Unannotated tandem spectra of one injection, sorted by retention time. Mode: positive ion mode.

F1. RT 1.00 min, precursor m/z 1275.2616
m/e,intensity
967.101,4.9
667.076,8.0
666.084,12.2
665.077,43.1
660.002,9.5
659.007,39.4
658.002,100.0
656.001,8.3
633.142,9.1
521.023,11.3
520.024,19.2
519.019,86.2
518.011,5.5
517.024,8.9
503.028,9.9
416.992,5.5
363.040,4.9
303.044,4.6

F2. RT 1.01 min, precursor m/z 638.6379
m/e,intensity
622.029,13.0
602.023,9.9
520.023,6.7
519.018,19.3
452.990,8.8
443.005,4.2
416.985,7.8
395.027,5.9
392.989,10.5
391.979,4.6
388.955,6.4
377.016,8.5
374.981,4.9
304.053,16.9
303.048,100.0
234.988,5.9

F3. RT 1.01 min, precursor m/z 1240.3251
m/e,intensity
649.108,5.3
634.144,26.0
633.139,100.0
304.050,4.8
303.050,28.0

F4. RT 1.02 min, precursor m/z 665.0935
m/e,intensity
623.019,6.9
622.025,100.0
602.032,11.1
558.006,8.1
540.011,8.3
519.024,17.9
452.986,9.6
442.000,9.2
431.012,6.6
428.993,8.0
427.982,7.4
419.002,6.5
416.983,10.9
415.989,9.6
393.985,6.9
392.989,30.0
391.985,18.1
390.978,7.2
387.949,6.4
375.987,12.3
374.979,9.6
234.990,8.4

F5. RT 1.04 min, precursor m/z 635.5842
m/e,intensity
633.139,100.0
623.038,7.6
622.025,45.9
540.016,5.6
503.044,8.4
487.066,4.2
485.030,4.6
395.028,22.0
378.019,4.1
377.020,14.2
340.999,5.0
332.102,15.6
331.100,60.3
325.030,16.8
324.023,17.2
304.056,8.3
303.051,28.9
237.031,7.2
219.019,11.8
201.003,5.8
185.042,5.9
98.980,5.9

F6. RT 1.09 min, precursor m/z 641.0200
m/e,intensity
637.973,4.1
622.031,6.1
603.032,4.3
602.025,100.0
601.936,8.9
582.008,7.5
552.167,4.1
540.005,13.9
520.006,4.5
518.008,9.4
455.993,9.2
393.971,4.4
359.265,4.3
351.956,4.4
339.220,6.0
269.913,4.2
167.074,4.4

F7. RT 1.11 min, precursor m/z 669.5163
m/e,intensity
639.010,5.7
624.027,6.0
623.026,18.6
622.033,100.0
603.011,7.5
602.024,35.3
601.981,8.2
582.013,5.9
540.007,13.5
520.010,7.5
478.000,10.9
341.019,6.0

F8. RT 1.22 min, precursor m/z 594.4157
m/e,intensity
578.391,8.8
577.391,42.2
576.390,100.0
576.320,6.9
574.385,4.5
436.287,4.5
435.274,29.1
435.216,4.0
273.225,9.1
256.218,14.4
255.212,59.5
163.112,5.3
161.137,4.8

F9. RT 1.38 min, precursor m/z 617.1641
m/e,intensity
558.017,17.8
540.009,70.3
477.991,26.3
475.991,14.1
457.982,15.3
415.970,10.9
413.972,10.8
393.966,14.4
379.038,11.2
355.189,12.6
353.966,11.9
352.950,13.9
339.228,11.4
335.175,16.3
332.097,16.3
331.954,15.7
331.101,100.0
309.030,10.0
308.032,18.1
290.920,12.6
287.056,12.9
204.977,11.8

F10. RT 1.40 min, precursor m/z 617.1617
m/e,intensity
558.017,11.7
540.002,44.9
477.991,17.2
475.998,9.1
471.088,9.4
457.991,4.7
455.986,10.2
393.974,9.9
379.036,6.2
361.021,7.2
335.167,7.0
333.950,5.4
332.107,13.4
331.098,100.0
309.039,21.9
308.030,16.6
288.060,8.0
287.057,23.7
248.977,5.4
219.022,8.0
185.040,7.9
85.030,7.9

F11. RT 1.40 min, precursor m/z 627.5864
m/e,intensity
625.036,59.1
624.031,65.4
623.019,20.8
622.029,100.0
542.011,21.7
540.000,10.1
487.048,10.6
478.021,11.3
477.994,7.4
469.046,10.1
455.992,7.5
429.046,9.7
403.034,11.3
379.036,39.1
361.024,38.4
326.069,14.7
287.052,29.6
253.041,8.3
237.026,13.6
219.017,18.1
203.023,8.3
177.010,8.4

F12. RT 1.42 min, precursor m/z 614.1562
m/e,intensity
487.058,5.5
471.084,4.6
469.037,6.5
404.035,4.7
403.035,4.0
379.034,14.9
365.075,5.1
361.028,11.2
331.100,100.0
324.990,5.9
309.038,18.9
308.999,4.3
308.027,11.5
303.050,16.5
288.064,18.5
287.055,78.4
271.046,4.3
219.021,8.8
177.005,6.4
158.997,4.6
85.030,5.7

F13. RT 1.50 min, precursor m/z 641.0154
m/e,intensity
637.966,4.1
622.019,4.1
619.967,4.9
603.021,11.1
602.022,100.0
599.952,4.3
582.020,12.4
562.008,4.3
542.020,6.6
538.010,6.8
455.997,5.0
393.969,4.5
309.950,4.2

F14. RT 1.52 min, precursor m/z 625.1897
m/e,intensity
623.032,36.1
622.029,100.0
558.018,6.3
541.009,5.2
540.006,16.3
477.990,7.0
393.972,4.6

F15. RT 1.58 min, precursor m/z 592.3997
m/e,intensity
577.397,10.2
576.388,41.0
575.378,34.6
574.373,100.0
535.953,4.7
433.277,5.8
412.335,4.9
357.215,4.8
355.202,5.7
345.198,5.0
327.170,5.0
255.212,10.2
253.197,8.7
147.116,6.8
115.098,5.2
112.061,8.1

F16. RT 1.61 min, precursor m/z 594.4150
m/e,intensity
578.396,8.0
577.391,30.2
576.389,100.0
575.379,15.2
574.373,43.6
255.210,8.0
254.196,6.1
253.197,10.2
161.134,4.0
157.102,4.5
112.079,13.8

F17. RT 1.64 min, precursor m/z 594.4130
m/e,intensity
578.394,6.7
577.395,38.1
576.390,100.0
574.375,5.5
255.212,4.2
112.076,11.3

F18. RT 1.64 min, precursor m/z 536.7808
m/e,intensity
528.767,22.8
528.265,57.0
527.763,100.0
457.205,4.3
415.341,8.1
414.336,19.5
145.049,7.0
113.081,4.4
112.077,29.2

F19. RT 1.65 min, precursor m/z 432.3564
m/e,intensity
416.344,4.7
415.341,28.7
414.337,100.0
412.325,4.9
273.220,7.3
255.214,4.5
161.134,6.2
112.077,16.4

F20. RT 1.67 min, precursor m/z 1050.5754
m/e,intensity
1034.549,19.0
1033.547,49.4
1032.541,100.0
1030.536,6.1

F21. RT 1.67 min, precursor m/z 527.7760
m/e,intensity
527.783,5.0
432.349,4.1
430.322,7.4
415.339,39.0
414.337,100.0
413.319,4.4
255.212,10.7
245.068,6.4
241.078,4.7
226.112,4.2
163.061,8.1
145.049,10.4
127.038,7.4
115.043,5.1
112.077,27.5

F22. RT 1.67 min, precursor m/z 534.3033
m/e,intensity
528.766,11.1
528.265,42.4
527.764,100.0
479.135,4.8
415.341,6.9
414.336,26.4
145.051,4.4
124.113,4.3
112.077,26.1

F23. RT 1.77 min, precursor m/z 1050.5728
m/e,intensity
1035.545,5.4
1034.555,11.6
1033.543,58.0
1033.451,4.1
1032.536,100.0
623.039,4.8
622.026,5.0
576.390,6.2

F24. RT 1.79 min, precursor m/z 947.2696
m/e,intensity
639.143,22.4
622.119,10.6
622.050,7.2
621.127,27.4
604.122,11.7
603.113,33.7
549.107,10.2
537.101,11.4
526.103,7.7
525.111,6.9
508.104,15.1
508.071,10.5
507.092,54.4
480.112,9.1
479.104,16.8
321.098,17.2
304.049,14.9
303.052,100.0
299.056,7.1
275.102,15.3
219.103,7.1
207.067,86.5

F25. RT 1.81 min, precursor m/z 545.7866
m/e,intensity
528.259,20.6
527.767,65.3
458.214,11.3
457.708,34.5
457.207,81.3
435.274,26.5
433.346,10.2
432.347,25.5
415.338,13.0
414.338,45.8
274.222,10.0
273.222,24.3
256.217,12.1
255.210,52.9
162.136,15.7
161.134,100.0
159.119,17.6
149.095,11.5
148.121,10.6
147.115,21.8
145.048,10.7
115.038,10.6

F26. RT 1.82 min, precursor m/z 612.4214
m/e,intensity
595.401,9.0
594.396,10.2
578.393,7.8
577.389,28.8
576.389,100.0
436.285,4.7
435.276,25.0
274.231,4.3
273.224,13.6
256.211,9.2
255.211,59.3
161.138,9.2
159.118,4.7
149.097,6.4

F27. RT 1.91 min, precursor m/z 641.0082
m/e,intensity
637.988,5.5
617.965,4.9
604.019,4.9
603.027,7.1
602.023,100.0
601.943,14.1
583.032,4.3
582.025,10.9
562.027,4.0
542.010,4.6
518.005,7.1
475.992,4.8
455.995,5.0

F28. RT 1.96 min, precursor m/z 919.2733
m/e,intensity
622.016,5.2
304.052,21.6
303.050,100.0
292.092,4.7
291.086,20.4
255.063,4.1
245.078,6.9
178.059,9.1
177.056,55.0
167.035,16.3
145.030,7.2

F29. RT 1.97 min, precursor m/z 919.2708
m/e,intensity
309.097,4.4
304.054,13.3
303.051,100.0
291.088,19.9
273.074,4.3
245.082,7.5
178.060,5.5
177.055,50.7
167.036,11.6

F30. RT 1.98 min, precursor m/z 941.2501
m/e,intensity
640.194,33.1
639.189,100.0
586.428,8.1
490.552,7.4
339.222,11.6
337.198,8.7
331.095,17.3
309.100,9.0
303.056,8.3
177.054,18.8
68.098,7.4

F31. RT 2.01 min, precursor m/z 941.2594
m/e,intensity
640.189,34.8
639.190,100.0
633.146,4.3
493.129,10.5
331.072,4.3
325.026,4.7
303.047,8.7
291.080,6.3
178.064,4.5
177.061,13.9
167.034,4.2

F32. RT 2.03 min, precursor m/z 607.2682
m/e,intensity
417.157,72.0
339.223,100.0
330.154,52.6
292.101,50.6
267.131,57.8
255.210,59.1
175.146,51.3

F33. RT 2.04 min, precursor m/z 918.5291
m/e,intensity
309.100,4.6
304.054,14.6
303.051,100.0
291.088,21.3
245.083,9.8
178.059,7.6
177.055,66.4
167.036,20.4

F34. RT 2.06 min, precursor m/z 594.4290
m/e,intensity
592.386,9.3
578.396,7.8
577.397,50.1
576.388,100.0
574.375,4.4
559.378,4.9
519.327,4.1
436.277,12.8
435.272,24.2
274.229,5.6
273.224,4.4
256.215,17.8
255.212,55.1
163.112,7.5
162.138,6.5
161.132,11.8
159.117,4.7
149.096,5.9
140.107,7.9
105.075,4.8

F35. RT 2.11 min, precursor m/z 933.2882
m/e,intensity
622.026,5.1
321.098,9.2
288.057,11.7
287.056,100.0
275.090,7.9
207.066,53.7
175.039,4.2
168.040,6.1
167.030,4.0
97.032,7.3

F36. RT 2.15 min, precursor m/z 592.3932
m/e,intensity
590.363,6.2
578.392,6.6
577.399,15.0
576.389,32.0
575.383,8.1
574.380,11.7
574.275,7.2
436.279,11.0
435.267,26.2
355.200,6.9
285.020,6.4
274.233,7.8
269.227,6.0
256.213,13.6
255.214,100.0
199.146,8.1
162.128,12.7
161.135,27.1
147.119,12.2
140.109,41.2
115.041,6.0
85.085,7.6

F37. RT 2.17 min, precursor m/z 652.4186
m/e,intensity
635.396,7.7
634.389,13.6
594.388,5.2
593.383,35.3
592.384,100.0
592.308,5.4
575.378,8.7
574.369,18.5
545.348,20.5
435.276,15.0
256.213,6.3
255.212,40.0
161.135,6.8
159.115,4.1
121.065,4.4

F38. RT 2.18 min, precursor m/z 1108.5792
m/e,intensity
1092.524,7.9
1091.535,11.8
1090.553,21.4
1051.520,8.6
1050.541,21.0
1049.530,53.8
1049.444,11.5
1048.533,100.0
1048.408,14.3
1031.533,19.3
1030.499,14.6
1001.484,14.9
592.382,8.1
472.341,11.9
412.319,18.4
383.288,8.1
273.224,29.9
182.119,12.0
163.059,21.5
146.056,8.8
145.051,15.2
91.032,10.9

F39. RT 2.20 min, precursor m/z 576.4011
m/e,intensity
574.366,9.9
559.382,36.0
558.381,56.9
435.270,8.8
433.258,10.7
339.225,18.6
337.209,14.3
272.216,7.8
271.208,15.1
255.212,15.4
254.202,10.9
253.194,100.0
205.047,7.3
171.121,7.2
159.120,17.4
157.104,14.5
147.116,24.9
145.106,26.6
131.087,10.0
127.042,9.4
121.101,12.9
109.095,7.7

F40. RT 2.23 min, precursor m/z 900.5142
m/e,intensity
622.022,27.4
582.140,15.4
552.243,19.2
518.777,16.6
414.335,53.0
396.326,52.2
317.071,25.4
259.093,16.6
255.213,100.0
177.056,16.6
145.056,16.4
109.032,16.0

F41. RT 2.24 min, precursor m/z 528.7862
m/e,intensity
526.757,14.6
520.256,14.2
519.780,30.3
479.132,34.3
457.700,34.2
457.209,50.1
417.344,19.5
416.353,100.0
416.304,12.4
329.085,19.7
255.211,18.2
199.153,17.0
163.063,13.5
162.136,25.9
161.133,51.2
159.116,17.4
151.113,12.3
147.113,12.2
145.048,25.3
127.038,22.2
126.128,16.0
114.089,21.6

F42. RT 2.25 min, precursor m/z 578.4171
m/e,intensity
576.387,11.6
561.395,14.2
560.393,46.2
436.282,4.4
435.273,19.8
273.222,14.6
256.216,16.9
255.212,100.0
173.135,4.3
161.133,27.2
159.118,5.6
147.118,9.5
145.101,5.5
133.104,4.2
126.130,6.2
124.114,4.3
114.093,9.3

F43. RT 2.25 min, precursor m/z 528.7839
m/e,intensity
520.763,24.9
520.269,43.8
519.764,68.3
479.140,24.9
462.747,14.9
458.210,16.4
457.708,42.1
457.207,75.7
417.352,29.0
416.353,100.0
256.214,15.1
255.212,40.2
162.137,9.4
161.133,53.5
147.119,22.0
145.103,13.0
145.053,27.1
127.039,12.1
126.128,14.5
124.112,14.3
114.092,11.9
97.028,12.7

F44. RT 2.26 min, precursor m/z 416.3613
m/e,intensity
414.331,13.8
399.346,18.7
398.342,71.6
274.226,14.0
273.222,99.2
256.213,9.8
255.212,69.1
213.164,7.4
199.147,6.0
163.113,6.5
162.137,14.2
161.134,100.0
159.118,14.0
157.104,5.7
151.113,6.0
147.119,14.9
145.103,6.6
135.117,11.5
131.088,6.1
126.129,10.9
121.102,7.1
114.093,5.1

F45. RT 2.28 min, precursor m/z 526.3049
m/e,intensity
520.271,10.1
519.771,39.5
479.138,17.1
457.716,18.6
457.210,42.6
417.356,24.4
416.352,100.0
273.220,14.6
255.215,42.8
161.134,67.7
159.120,9.0
147.119,19.6
145.052,42.8
133.054,11.0
127.041,19.6
126.127,12.1
115.040,20.3
114.090,16.6
97.064,11.5
97.029,19.9
94.073,9.2
85.029,8.9

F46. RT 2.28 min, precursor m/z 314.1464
m/e,intensity
194.083,6.2
178.060,10.0
177.056,100.0
149.061,15.6
146.033,12.2
145.029,92.8
134.041,4.4
122.069,9.0
121.066,62.8
117.033,27.3
103.058,15.6
93.072,4.0

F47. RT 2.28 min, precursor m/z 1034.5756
m/e,intensity
708.036,22.1
631.799,26.4
622.024,51.5
579.407,55.5
578.404,41.2
417.364,44.2
416.356,100.0
416.324,21.0
398.340,23.5
255.213,31.8
179.132,22.6
114.094,28.6
85.021,24.0

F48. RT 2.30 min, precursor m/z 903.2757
m/e,intensity
901.500,5.6
900.494,5.8
291.087,9.3
288.059,15.1
287.057,100.0
245.084,6.2
178.058,5.4
177.057,53.1
167.037,7.3

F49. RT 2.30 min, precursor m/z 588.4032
m/e,intensity
586.367,38.2
586.310,11.1
586.056,19.9
572.378,11.4
570.379,98.4
568.358,27.8
558.015,100.0
475.996,19.2
331.823,11.1
287.949,11.4
271.208,26.0
255.066,11.6
255.003,11.0
254.193,13.5
253.193,22.6
185.135,11.1
159.116,18.9
157.108,12.0
138.131,14.7
138.088,12.7
137.122,18.6
136.118,19.6

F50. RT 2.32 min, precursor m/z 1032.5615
m/e,intensity
1030.508,47.8
1029.516,100.0
1028.519,39.3
622.031,20.2
576.396,22.6
435.269,16.3
416.355,13.5
415.340,23.6
414.335,62.8
414.262,13.8
396.332,41.1
289.092,11.4
273.217,19.0
259.083,17.6
256.219,11.9
255.213,46.2
163.065,20.2
145.050,38.9
133.048,13.1
127.036,18.1
115.034,13.4
97.030,17.7

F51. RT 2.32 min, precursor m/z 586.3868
m/e,intensity
570.370,18.4
569.365,38.0
568.363,100.0
559.020,8.0
558.018,25.6
475.995,4.4
388.302,4.1
271.204,6.1
253.196,30.3
157.105,8.6
147.121,6.1
145.047,5.7
136.113,53.0
135.100,7.2
134.097,40.8
107.085,4.4

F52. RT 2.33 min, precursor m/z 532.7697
m/e,intensity
524.759,9.6
524.256,14.1
523.750,35.1
479.137,12.3
425.326,11.9
424.323,10.3
406.307,22.5
388.302,5.3
329.093,6.1
254.205,6.5
253.192,22.4
159.113,5.3
157.103,7.2
147.118,5.6
141.117,5.0
140.110,11.0
137.116,15.1
136.114,55.7
135.100,16.9
134.098,100.0
107.091,4.8
97.031,6.5

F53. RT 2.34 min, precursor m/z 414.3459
m/e,intensity
399.354,9.4
396.321,6.8
274.226,20.0
273.222,100.0
256.218,24.6
255.211,52.9
227.177,10.2
215.180,12.8
201.166,7.8
199.150,8.3
186.136,8.3
161.132,97.6
160.121,7.0
149.127,7.2
147.118,17.4
145.106,8.5
142.121,10.7
135.117,9.8
133.101,22.1
131.075,7.1
119.086,10.7
107.089,11.4

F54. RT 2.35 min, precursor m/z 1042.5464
m/e,intensity
1025.521,88.7
1024.512,100.0
855.545,21.9
622.021,23.0
603.074,45.4
515.000,21.1
424.154,21.7
406.304,25.7
392.286,25.9
388.308,50.3
378.031,76.2
145.051,26.5
136.109,27.3

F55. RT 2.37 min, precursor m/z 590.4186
m/e,intensity
576.378,17.0
574.398,23.7
573.421,33.1
572.400,100.0
435.263,32.2
271.204,14.3
269.178,24.8
255.213,80.7
255.167,18.8
253.194,35.1
161.136,35.7
159.122,18.3
140.108,81.1
140.042,12.8
138.125,14.5
136.117,16.8
134.950,12.5
133.100,14.3
131.081,15.0
119.090,21.0
107.086,21.0
84.086,12.6

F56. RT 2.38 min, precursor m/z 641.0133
m/e,intensity
622.021,8.6
604.040,5.9
603.028,16.4
602.024,100.0
597.952,5.4
582.017,19.1
562.006,12.8
538.008,6.4
517.996,11.6
486.158,6.1
325.102,5.3
324.097,9.2
323.090,30.9
297.109,5.8
292.931,5.6
268.989,5.5
202.058,12.1
201.055,20.1
162.055,5.7

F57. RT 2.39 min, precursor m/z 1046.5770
m/e,intensity
1044.557,30.0
1028.514,26.7
740.689,25.7
690.815,27.7
603.066,62.2
412.315,27.0
410.302,42.0
392.297,27.4
295.102,55.4
273.223,55.0
253.191,42.7
163.065,34.2
145.048,32.9
140.108,100.0

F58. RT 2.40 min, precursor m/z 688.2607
m/e,intensity
648.987,8.1
602.024,37.2
540.014,26.5
519.998,10.4
457.980,9.9
403.273,16.0
387.146,25.1
357.125,7.7
356.128,9.4
355.115,23.8
327.127,8.0
263.101,7.3
235.092,8.7
209.079,12.5
203.070,8.5
192.078,14.2
191.071,100.0
167.074,17.5
151.042,33.7
147.042,10.8
137.060,21.0
131.049,7.5

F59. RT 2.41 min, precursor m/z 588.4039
m/e,intensity
572.381,13.7
571.383,43.9
570.378,90.8
558.013,9.8
435.274,8.7
307.112,16.5
306.111,100.0
257.223,4.6
255.209,26.7
253.195,7.6
161.133,11.7
159.120,5.2
140.108,9.4
137.116,7.9
136.113,57.8
134.098,23.3

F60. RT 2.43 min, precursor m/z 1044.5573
m/e,intensity
1044.544,100.0
1033.346,3.3
1030.547,6.0
1030.484,2.7
1028.510,2.7
1027.519,7.7
1026.537,13.2
604.079,3.2
412.321,3.8
408.322,2.9
325.110,5.2
306.112,5.5
284.132,2.8
273.208,2.8
255.213,5.9
253.195,3.4
163.060,5.4
145.052,4.8
140.108,17.5
136.115,9.5
115.042,3.0

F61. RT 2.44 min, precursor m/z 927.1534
m/e,intensity
644.009,5.3
307.115,19.1
306.110,100.0
303.054,10.3

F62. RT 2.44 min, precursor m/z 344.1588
m/e,intensity
196.030,5.4
178.057,11.4
177.056,100.0
177.028,6.1
149.056,8.5
147.047,7.5
145.029,49.0
145.003,8.3
119.055,5.8
117.035,26.4
99.991,6.3
91.062,5.4
89.037,13.6

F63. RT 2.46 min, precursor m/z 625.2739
m/e,intensity
623.031,32.4
622.028,100.0
558.016,4.4
540.005,14.8
477.989,5.3
393.971,4.1

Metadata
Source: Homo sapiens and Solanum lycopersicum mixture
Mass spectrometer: maXis
Serum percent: 0
Extract: 70/30 methanol/water, SPE Oasis HLB
Material: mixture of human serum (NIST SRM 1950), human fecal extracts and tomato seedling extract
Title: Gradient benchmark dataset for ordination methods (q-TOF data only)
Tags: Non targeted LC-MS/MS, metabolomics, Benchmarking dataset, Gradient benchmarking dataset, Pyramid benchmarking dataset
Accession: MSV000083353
